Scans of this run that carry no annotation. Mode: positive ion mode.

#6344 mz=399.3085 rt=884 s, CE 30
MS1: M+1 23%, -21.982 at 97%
399.3087 10000
149.0238 55

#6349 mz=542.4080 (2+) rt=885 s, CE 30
291.2169 1173
233.1756 2671
175.1332 5107
133.0861 1289
117.0912 10000
115.0756 1910
101.0600 1844
89.0600 2021
87.0443 1985
85.1013 1425

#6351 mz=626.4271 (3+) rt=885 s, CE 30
626.4224 3247
433.3690 5581
416.3619 1109
415.3580 10000
295.3002 1559
205.1228 3674
191.1069 3833
177.0916 2277
151.0758 8110
133.0860 1107

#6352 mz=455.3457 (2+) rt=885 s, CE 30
636.4167 2905
578.3773 2373
177.1125 1820
133.0862 5020
117.0913 1685
89.0600 10000
87.0444 2152
85.1015 8364
71.0862 7891
67.9130 1699

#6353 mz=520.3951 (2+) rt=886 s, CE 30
291.2168 1447
264.2679 1743
233.1749 3247
175.1329 5127
117.0911 10000
115.0756 2380
108.0860 987
101.0599 1318
89.0601 969
87.0443 2418

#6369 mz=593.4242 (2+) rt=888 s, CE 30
792.5719 603
203.1281 628
175.1334 1164
133.0859 718
117.0910 2515
115.0757 1057
101.0601 707
97.4272 662
89.0600 1583
87.0443 10000

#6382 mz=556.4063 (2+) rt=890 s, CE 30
233.1751 3157
175.1336 4509
133.0860 3020
131.0705 8584
117.0912 10000
115.0755 6245
103.0757 1831
89.0600 6646
87.0443 3789
85.1016 3088

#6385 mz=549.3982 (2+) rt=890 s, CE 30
521.2560 743
233.1766 579
175.1334 1241
117.0912 2072
115.0756 1470
101.0598 758
99.0806 495
97.4230 612
89.0601 718
87.0443 10000

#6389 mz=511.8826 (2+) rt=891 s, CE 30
233.1754 3721
175.1331 5825
133.0858 1702
117.0911 10000
115.0755 2605
101.0599 1732
89.0598 2001
87.0444 3743
85.1014 1809
71.0861 1509

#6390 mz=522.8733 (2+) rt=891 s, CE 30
853.5859 3477
796.5462 2371
795.5447 5386
737.4988 6089
679.4601 2554
215.1458 3630
186.1237 6079
175.1330 3994
117.0910 10000
81.0314 3552

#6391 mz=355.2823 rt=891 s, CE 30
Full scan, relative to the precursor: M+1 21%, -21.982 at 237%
355.2824 10000
103.0754 76

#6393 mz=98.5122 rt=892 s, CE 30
81.0702 5825
70.0555 10000
55.2884 4558

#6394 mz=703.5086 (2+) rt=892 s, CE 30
703.5040 1796
233.1751 2407
193.0500 1478
184.0735 3599
175.1331 5181
133.0860 3877
117.0911 10000
115.0754 3657
110.0363 1787
101.0598 1632

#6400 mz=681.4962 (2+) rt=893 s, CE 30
681.4957 1192
233.1752 2656
193.0497 1836
175.1331 5176
133.0861 3660
117.0911 10000
115.0756 3374
110.0366 1876
101.0598 2502
99.0805 1510

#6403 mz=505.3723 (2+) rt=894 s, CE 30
818.5918 936
760.5427 1353
291.2184 911
233.1750 2037
175.1331 3953
117.0913 10000
115.0753 2390
101.0598 5059
97.4245 2443
87.0443 9565

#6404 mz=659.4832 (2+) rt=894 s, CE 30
952.6768 1129
233.1752 2389
177.1122 1532
175.1330 4753
133.0863 3154
117.0911 10000
115.0755 3525
110.0363 1469
101.0598 2544
99.0806 1137

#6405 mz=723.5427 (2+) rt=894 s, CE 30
291.2178 2042
233.1751 4455
206.0585 1743
175.1331 5392
157.1228 1901
149.0236 2012
133.0862 4132
117.0911 10000
115.0755 5259
110.0364 3285

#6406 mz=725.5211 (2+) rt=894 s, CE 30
725.5313 1840
233.1751 3066
193.0500 2240
177.1118 1737
175.1331 5498
133.0860 4907
117.0911 10000
115.0755 5552
110.0364 2300
101.0598 2151

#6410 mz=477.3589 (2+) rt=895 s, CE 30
622.3979 2686
547.3314 1956
133.0864 5498
117.0913 2217
97.4246 4121
89.0599 10000
87.0442 2240
85.1016 6489
71.0862 5796
67.9844 7891

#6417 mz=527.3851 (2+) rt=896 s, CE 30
237.0763 768
233.1757 957
203.1269 865
175.1342 897
133.0866 928
117.0912 2620
115.0757 1187
89.0600 1260
87.0444 10000
85.1015 1342

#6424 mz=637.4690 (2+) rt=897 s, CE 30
233.1747 2201
193.0503 1323
175.1334 4536
133.0863 1807
117.0911 10000
115.0755 3306
110.0366 1089
101.0599 1949
99.0807 967
89.0599 2910

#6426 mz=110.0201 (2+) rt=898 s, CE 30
214.5159 2207
193.0434 2292
124.4769 2274
119.9929 2222
97.4240 9985
85.9247 2103
67.9328 7827
67.9287 10000
62.5493 2096
54.7794 1976

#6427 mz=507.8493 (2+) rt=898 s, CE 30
823.5337 1680
707.4547 1542
417.2465 1321
200.1212 1785
186.1240 1423
175.1332 1940
117.0911 3789
115.0755 1763
87.0442 10000
81.0314 2532

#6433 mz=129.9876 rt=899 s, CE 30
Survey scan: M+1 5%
97.4222 5991
80.0676 2406
70.0413 2200
67.8760 8857
67.8718 10000
54.8099 2068
50.6488 2101

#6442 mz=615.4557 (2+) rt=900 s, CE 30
980.7147 1215
291.2181 1226
233.1750 2927
175.1332 5596
133.0863 1707
117.0912 10000
115.0756 3606
101.0598 1158
89.0601 1340
87.0443 2627

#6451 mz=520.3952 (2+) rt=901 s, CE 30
291.2173 2111
233.1754 5454
204.1544 1851
175.1331 6880
157.1224 1881
117.0912 10000
115.0756 6401
108.0859 2573
99.0806 2305
87.0443 5977

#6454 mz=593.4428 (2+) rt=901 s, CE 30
291.2179 953
233.1757 2729
175.1336 4612
157.1229 858
117.0912 10000
115.0756 3335
101.0600 1429
99.0807 963
89.0600 1285
87.0444 2008

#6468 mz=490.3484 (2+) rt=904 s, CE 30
233.1754 549
221.1384 327
203.1284 674
175.1335 809
157.1229 390
117.0913 1134
115.0757 884
101.0961 463
99.0807 548
87.0443 10000

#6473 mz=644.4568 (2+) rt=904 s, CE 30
644.4531 4692
233.1742 3008
175.1333 5972
157.1231 2600
133.0860 4265
117.0911 10000
115.0754 5269
99.0807 2576
97.4235 2438
89.0600 5840

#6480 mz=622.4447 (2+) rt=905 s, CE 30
622.4379 972
233.1750 876
175.1326 1385
133.0865 1292
117.0912 3308
115.0756 1453
101.0598 1122
97.4269 901
89.0600 1515
87.0443 10000

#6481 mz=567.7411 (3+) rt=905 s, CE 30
738.4899 2825
547.3357 2305
447.8082 1859
291.2184 1786
233.1751 4949
177.1125 4666
175.1337 7515
157.1221 2791
133.0862 10000
117.0910 9053

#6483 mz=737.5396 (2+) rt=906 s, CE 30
291.2173 2081
233.1754 4419
193.0501 2130
177.1125 2302
175.1331 7568
157.1226 3040
133.0861 4150
117.0911 10000
115.0755 6245
110.0363 2568

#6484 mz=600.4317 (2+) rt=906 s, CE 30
344.3172 959
283.2629 2286
233.1749 815
203.1282 978
175.1332 1703
133.0857 1669
117.0912 3074
115.0756 1732
89.0599 1796
87.0443 10000

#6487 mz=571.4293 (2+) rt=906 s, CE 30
233.1756 2996
175.1333 4241
157.1222 1168
117.0911 10000
115.0756 3906
101.0599 1262
99.0806 1658
97.4246 2474
89.0598 1350
87.0443 4258

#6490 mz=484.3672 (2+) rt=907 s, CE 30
636.4196 2172
177.1123 1665
141.1639 1930
133.0862 4819
117.0912 2749
89.0599 10000
87.0444 2325
85.1015 9712
71.0861 6953
67.8726 4246

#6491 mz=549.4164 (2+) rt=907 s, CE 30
291.2175 1332
233.1755 3960
204.1538 1151
175.1334 5957
117.0912 10000
115.0757 3132
101.0598 3049
99.0805 1387
97.4242 1387
87.0442 2140

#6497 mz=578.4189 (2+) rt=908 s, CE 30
300.2917 1084
233.1768 459
203.1283 816
175.1333 864
157.1228 435
117.0911 2196
115.0755 1154
101.0601 641
89.0600 1105
87.0442 10000

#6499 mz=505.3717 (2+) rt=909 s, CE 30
772.0609 1287
233.1751 1427
175.1330 1412
117.0912 3779
115.0756 3423
101.0962 1493
99.0805 1295
97.4232 2913
89.0599 1422
87.0443 10000

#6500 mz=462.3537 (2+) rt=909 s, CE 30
650.4324 3003
592.3938 2292
534.3497 1678
141.1636 1830
133.0861 4507
117.0913 2450
89.0599 9199
87.0443 2332
85.1014 10000
71.0861 8662

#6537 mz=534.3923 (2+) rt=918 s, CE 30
337.2240 887
310.2834 696
233.1752 1545
203.1277 673
175.1327 3301
117.0910 3743
115.0757 2585
101.0964 792
99.0806 867
87.0443 10000

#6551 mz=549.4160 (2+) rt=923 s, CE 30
291.2158 1965
233.1755 5781
175.1329 5952
157.1225 2455
117.0911 10000
115.0755 5674
108.0859 3464
99.0808 3093
97.4246 4194
87.0444 8340

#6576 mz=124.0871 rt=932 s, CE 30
118.4138 10000
60.7367 8198
53.6810 9062

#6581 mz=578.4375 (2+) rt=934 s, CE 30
407.2994 1770
233.1749 3892
175.1334 7222
157.1228 1859
117.0913 10000
115.0755 7920
108.0855 1699
99.0806 1807
97.4258 4038
87.0444 2778

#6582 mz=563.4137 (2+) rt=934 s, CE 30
771.8803 749
291.2153 757
233.1750 1632
175.1326 2554
157.1227 1053
117.0912 4558
115.0755 3970
101.0965 1153
97.4235 959
87.0443 10000

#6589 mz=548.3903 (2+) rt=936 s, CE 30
771.9282 732
763.6473 760
264.2691 1876
261.1695 728
175.1322 1312
117.0908 1076
115.0753 1155
99.0808 747
97.4270 2034
87.0443 10000

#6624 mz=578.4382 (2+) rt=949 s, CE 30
349.2593 1992
291.2171 2385
233.1754 6724
175.1332 9136
157.1230 2124
117.0913 10000
115.0758 4553
108.0861 2103
99.0807 2490
87.0443 5957

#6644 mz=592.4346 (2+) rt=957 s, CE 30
592.4363 960
291.2155 1060
233.1757 2517
203.1281 879
175.1329 3447
157.1232 1266
117.0912 5459
115.0756 3328
97.4273 1450
87.0443 10000

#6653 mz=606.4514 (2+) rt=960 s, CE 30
233.1765 1489
175.1329 3101
157.1222 1937
117.0910 6562
115.0754 10000
99.0805 1506
97.4281 2112
97.4207 1376
97.0650 1973
87.0444 2820

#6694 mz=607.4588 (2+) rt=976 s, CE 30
291.2170 2500
262.1958 2058
233.1756 5059
175.1332 9043
157.1225 2554
117.0912 10000
115.0755 4148
101.0963 2245
99.0805 2585
87.0444 9146

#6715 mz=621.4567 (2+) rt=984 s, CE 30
241.6877 779
233.1750 1792
175.1334 2001
157.1223 887
117.0913 3557
115.0757 2432
101.0963 997
99.0806 946
97.4256 3135
87.0443 10000

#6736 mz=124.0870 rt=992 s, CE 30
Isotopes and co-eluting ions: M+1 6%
95.7925 8008
84.3266 8706
78.3157 8398
74.4501 8643
70.6306 9355
68.9434 10000
61.6144 6904
57.8211 8516

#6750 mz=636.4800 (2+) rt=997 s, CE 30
291.2177 1791
233.1751 4680
204.1538 1531
175.1335 5996
157.1230 2244
117.0912 10000
115.0754 5723
108.0861 1818
99.0808 3125
97.4225 2166

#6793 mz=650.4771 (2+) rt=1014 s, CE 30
771.4927 1973
291.2170 2456
233.1746 4778
175.1332 8501
157.1232 3777
117.0908 10000
115.0754 4563
101.0965 2499
97.4291 2593
97.4222 4717

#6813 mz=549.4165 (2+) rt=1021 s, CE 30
771.6420 1500
541.4026 1542
540.9056 2705
221.1390 1307
177.1131 1326
133.0863 5303
97.4260 3684
89.0599 10000
87.0444 1418
85.1015 1368

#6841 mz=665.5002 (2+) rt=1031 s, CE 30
291.2170 2034
270.7084 1135
241.6895 1344
233.1753 5298
204.1546 1399
175.1334 5205
157.1226 1263
117.0910 10000
115.0757 3228
99.0806 1381

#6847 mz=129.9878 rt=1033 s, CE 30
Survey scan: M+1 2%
116.5065 9360
102.0786 7632
76.2928 7686
72.3359 8877
60.2465 7866
54.7213 8809
50.0098 10000

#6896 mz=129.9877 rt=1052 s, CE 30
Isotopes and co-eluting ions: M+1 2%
110.8643 8770
89.8243 10000
53.1744 8228

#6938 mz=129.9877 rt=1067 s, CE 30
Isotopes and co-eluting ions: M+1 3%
127.4481 8389
126.2809 10000
111.8837 7500
111.4819 7891
81.3152 8315
78.9720 8257

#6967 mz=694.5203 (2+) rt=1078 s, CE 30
407.3021 1937
291.2160 2043
233.1748 4421
212.6670 1277
175.1330 6162
157.1229 1737
117.0910 10000
115.0754 5366
99.0806 1569
97.4221 1725

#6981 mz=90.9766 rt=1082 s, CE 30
67.8685 10000

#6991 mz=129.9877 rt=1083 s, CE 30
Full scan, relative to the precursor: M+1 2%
127.7449 10000
54.1593 9800

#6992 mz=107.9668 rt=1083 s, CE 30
62.0910 10000

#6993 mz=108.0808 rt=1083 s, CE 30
97.4246 8882
85.1227 5928
76.8228 5674
70.1046 10000

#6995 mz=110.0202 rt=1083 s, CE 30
78.1141 8550
70.6191 10000
63.2787 7334
61.5751 7222
60.2177 7461

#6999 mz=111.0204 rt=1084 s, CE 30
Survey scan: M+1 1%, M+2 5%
97.4261 5356
91.3123 4133
69.6134 10000
66.4282 4058

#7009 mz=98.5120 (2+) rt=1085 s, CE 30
131.9743 698
116.9720 2081
113.9639 1351
90.9477 1206
88.0045 900
87.0043 949
81.0702 1479
72.9376 4607
57.9354 10000
56.9429 3179

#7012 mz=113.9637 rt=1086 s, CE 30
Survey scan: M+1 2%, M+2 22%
103.4384 5576
103.0947 5308
97.4254 5244
73.0118 4453
70.1987 10000

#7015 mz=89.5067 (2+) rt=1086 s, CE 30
154.9902 1526
131.9742 5581
115.9640 1687
113.9637 10000
108.9583 1235
98.5120 2200
96.0093 1367
87.0041 7871
74.9980 1049
72.9376 2625

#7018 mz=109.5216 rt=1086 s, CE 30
105.5624 9941
93.8537 10000
90.7013 9653
90.1093 8477
84.5269 8516
78.1340 9502
65.3220 9028
64.0816 8906
58.6476 8931

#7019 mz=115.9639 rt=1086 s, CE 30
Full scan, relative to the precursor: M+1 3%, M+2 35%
111.3857 6899
81.0577 6812
70.6171 10000
57.3507 6289

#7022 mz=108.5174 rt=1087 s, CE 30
98.8894 3940
97.4253 7959
80.6336 4265
69.1318 8477
69.1284 10000
67.5124 4094
63.6428 4700
61.4170 3889

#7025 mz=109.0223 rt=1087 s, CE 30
65.5782 10000
53.6468 9922

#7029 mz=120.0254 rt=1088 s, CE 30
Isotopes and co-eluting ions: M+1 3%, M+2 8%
102.8985 7285
97.4256 6382
70.1491 10000
67.1335 7295
58.5731 6152
50.3217 6392

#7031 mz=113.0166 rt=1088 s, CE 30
67.1270 9448
61.5176 10000

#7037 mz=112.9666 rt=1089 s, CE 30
107.2174 8442
103.0104 8867
101.7061 8062
97.4234 9248
70.6194 10000
63.4088 8706

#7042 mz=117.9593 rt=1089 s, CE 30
99.3253 5396
97.4263 6304
69.5811 10000
65.8628 4719
56.1975 4922

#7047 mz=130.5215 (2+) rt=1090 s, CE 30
230.0281 6274
188.1753 6221
97.0094 6450
88.0039 6602
87.0038 7788
81.6344 6201
70.1050 10000
66.2071 6182
63.0646 7832
56.4988 7412

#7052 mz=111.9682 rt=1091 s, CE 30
103.3035 7534
70.9366 10000
69.5794 8633
63.7804 7056

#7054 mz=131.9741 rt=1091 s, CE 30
115.9639 2355
98.0072 3557
97.0095 8647
95.0339 1466
89.0020 5874
88.0043 10000

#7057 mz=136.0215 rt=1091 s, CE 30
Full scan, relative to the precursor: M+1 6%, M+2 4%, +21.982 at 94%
136.0215 10000
97.4241 3491
73.2855 2869
69.4543 4197
67.1104 2683
57.6461 2976
55.3614 2656

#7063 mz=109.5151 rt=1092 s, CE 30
97.4247 8115
88.4001 4092
79.8115 4854
74.6381 3730
69.8706 10000
57.0675 4668
50.7859 4155

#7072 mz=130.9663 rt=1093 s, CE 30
97.0098 10000
87.0043 3701
69.9492 7651
54.0375 3052

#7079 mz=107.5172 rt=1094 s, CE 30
90.1391 10000
70.6179 7539
64.1975 7139
60.7403 7222
60.3967 7773

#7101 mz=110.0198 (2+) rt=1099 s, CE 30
89.1996 10000
59.1303 9434
56.3075 8584

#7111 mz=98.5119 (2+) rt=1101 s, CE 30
131.9741 4635
113.9637 7523
97.0095 4563
90.9477 4175
88.0044 3357
87.0042 8305
81.0701 10000
72.9377 8072
57.9354 9133
56.9429 3729

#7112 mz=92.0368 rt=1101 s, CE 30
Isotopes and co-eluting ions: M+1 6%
90.0004 774
89.0021 10000
59.9309 2418
52.0189 2852

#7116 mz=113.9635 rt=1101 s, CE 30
95.0901 7617
78.7506 5898
75.1639 5488
70.1973 10000

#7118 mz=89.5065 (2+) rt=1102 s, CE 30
154.9902 1608
131.9742 5884
115.9640 834
113.9637 10000
108.9583 1211
98.5120 2136
96.0093 1475
87.0041 8438
72.9376 2440
55.9350 516

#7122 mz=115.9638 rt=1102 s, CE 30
90.1083 4060
70.0541 10000
63.9921 4302
63.9707 4204

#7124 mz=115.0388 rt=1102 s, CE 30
82.6838 7339
70.6188 10000
52.1785 7231

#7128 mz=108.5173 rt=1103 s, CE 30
97.4223 10000
72.9152 7812
67.6783 7227

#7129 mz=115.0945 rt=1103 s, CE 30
106.4205 8843
86.0427 8833
83.2899 8467
70.6209 10000
66.0747 7583
65.6761 8110
54.4170 8501

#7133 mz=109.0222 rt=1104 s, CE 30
92.0796 5923
91.9414 6001
84.4393 6680
70.2858 10000
66.2542 8643
61.2021 6738
55.8626 6396
52.2072 5728

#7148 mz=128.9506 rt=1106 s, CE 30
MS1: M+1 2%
79.4851 8003
77.7602 9072
69.3660 7886
56.4808 10000

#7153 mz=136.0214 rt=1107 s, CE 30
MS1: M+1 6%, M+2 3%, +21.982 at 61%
136.0217 10000
97.4248 3838
80.4984 2554
76.6645 2786
70.9422 4456

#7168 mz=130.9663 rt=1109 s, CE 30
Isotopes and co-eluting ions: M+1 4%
83.0874 6392
69.9505 7363
69.9473 10000
63.5605 6860
52.4712 6807

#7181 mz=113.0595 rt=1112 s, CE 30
84.4969 3777
76.9494 3438
74.9842 4514
69.5218 10000

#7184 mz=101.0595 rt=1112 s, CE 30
70.6190 10000
69.0754 8408
66.9494 8477
59.4148 9229
53.3466 7324

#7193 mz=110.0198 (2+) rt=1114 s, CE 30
130.1295 8706
115.9169 8950
113.5330 8857
100.0158 8052
85.3681 9771
84.0529 10000
68.5743 8340
58.4647 9624

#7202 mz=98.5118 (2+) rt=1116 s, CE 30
131.9743 3809
113.9636 3238
98.5122 1933
87.0041 4800
81.0701 10000
79.0544 2808
72.9376 3970
70.0656 1986
69.6423 1997
57.9355 3938

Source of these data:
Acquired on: Thermo Scientific Q Exactive Plus
Repository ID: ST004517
